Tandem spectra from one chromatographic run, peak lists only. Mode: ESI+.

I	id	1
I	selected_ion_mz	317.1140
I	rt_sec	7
m/z Relative
59.0628 0.06
88.1138 0.04
98.9762 0.13
128.9533 0.05
154.9332 0.05
214.9575 0.05
216.9484 0.06
256.9640 0.99
257.9638 0.05
281.2110 0.04
282.2499 0.06
300.1553 0.05
300.1871 0.06
300.2526 0.06
317.1145 1.00
//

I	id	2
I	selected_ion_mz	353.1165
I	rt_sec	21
m/z Relative
91.0523 0.05
114.0340 0.08
128.0489 0.36
136.0717 0.06
146.0583 0.04
160.0374 0.63
174.0529 0.54
177.0969 0.09
217.0576 0.12
263.1134 0.17
309.1181 1.00
335.0964 0.08
//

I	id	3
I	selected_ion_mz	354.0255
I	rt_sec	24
m/z Relative
104.1080 0.12
112.8969 0.13
114.8918 0.12
160.0352 0.10
181.9620 0.11
189.9854 0.08
195.9775 0.41
197.0208 0.16
197.9755 0.15
211.9670 0.10
221.0180 0.27
222.0150 0.11
226.0253 0.09
236.9913 0.11
237.9863 0.10
241.9990 0.16
256.0939 1.00
280.0186 0.12
280.0922 0.81
293.9749 0.11
296.0649 0.78
354.0208 0.67
//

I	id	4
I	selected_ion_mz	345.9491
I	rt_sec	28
m/z Relative
91.0561 0.29
136.9395 0.09
137.0967 0.08
149.9922 0.07
151.9514 0.16
165.9657 1.00
181.9622 0.31
195.9801 0.11
200.0348 0.12
245.9575 0.11
247.9578 0.10
247.9740 0.11
254.2469 0.46
263.9361 0.15
263.9716 0.16
264.0424 0.34
269.1307 0.09
311.2310 0.10
328.0522 0.09
328.9955 0.11
329.1719 0.20
345.9454 0.68
//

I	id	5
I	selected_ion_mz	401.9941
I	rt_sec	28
m/z Relative
136.9399 0.20
138.9369 0.12
176.0163 0.10
178.0155 0.10
191.9834 0.30
208.0165 0.19
218.9388 0.12
222.0108 0.32
229.9844 0.12
237.9882 1.00
243.9170 0.13
245.9515 0.24
303.9100 0.25
304.0995 0.17
319.8941 0.31
319.9215 0.12
319.9707 0.29
320.0837 0.27
320.1065 0.18
367.2157 0.10
367.2455 0.08
401.9986 0.49
//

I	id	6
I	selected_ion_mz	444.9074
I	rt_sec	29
m/z Relative
59.0626 0.74
112.8963 0.08
136.9407 0.22
166.9510 0.56
218.9446 0.13
234.9134 0.16
248.9543 0.09
249.0289 0.09
264.9362 0.25
265.1066 0.22
276.0006 0.18
281.0206 0.08
316.9112 0.23
346.9326 1.00
347.1147 0.11
362.9480 0.13
362.9852 0.08
367.1062 0.09
371.0217 0.25
384.9849 0.25
385.0828 0.11
444.9054 0.35
//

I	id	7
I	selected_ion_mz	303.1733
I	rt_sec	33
m/z Relative
69.0700 0.01
81.0686 0.02
116.0157 0.02
116.0527 0.02
130.0494 0.03
136.9385 0.03
138.9382 0.08
142.1575 0.05
154.1566 0.02
157.1013 0.01
162.0200 0.03
183.1170 0.02
200.1505 0.30
220.9401 0.03
220.9552 0.02
221.0333 0.02
226.1698 0.02
258.9313 0.02
258.9397 0.01
268.1931 0.01
286.1492 0.16
303.1736 1.00
//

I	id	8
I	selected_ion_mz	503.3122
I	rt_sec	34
m/z Relative
72.0825 0.29
88.1131 0.07
89.1084 0.54
503.3122 1.00
//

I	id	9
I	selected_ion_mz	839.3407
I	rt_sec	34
m/z Relative
425.1357 0.34
453.1670 1.00
839.3404 0.15
//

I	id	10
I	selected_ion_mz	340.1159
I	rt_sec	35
m/z Relative
88.1135 0.02
210.2173 0.02
211.0287 0.01
219.1727 0.11
231.0839 0.02
239.1432 0.02
241.2054 0.02
249.0862 0.02
278.9618 0.02
279.9217 0.03
279.9681 0.02
280.0887 0.01
287.2040 0.04
302.2829 0.08
305.1126 0.02
305.1314 0.02
305.2106 0.09
323.1198 0.02
323.1361 0.06
323.2201 0.05
323.2412 0.08
340.1165 1.00
//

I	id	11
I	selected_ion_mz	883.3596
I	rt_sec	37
m/z Relative
453.1685 1.00
469.1613 0.21
883.3708 0.22
//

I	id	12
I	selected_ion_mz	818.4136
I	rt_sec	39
m/z Relative
119.0845 0.08
281.1379 0.06
387.1835 0.29
404.2101 0.13
415.2106 1.00
432.2388 0.47
818.4176 0.41
//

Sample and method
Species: Homo sapiens
Sample: genotype: PPP1R3B knockdown (shRNA); dose: 200 µM oleate for 24 h; treatment: BSA-oleate; strain: HuH-7_Lok; material: HuH-7_Lok liver cell line cells; medium: delipidated serum DMEM
Project: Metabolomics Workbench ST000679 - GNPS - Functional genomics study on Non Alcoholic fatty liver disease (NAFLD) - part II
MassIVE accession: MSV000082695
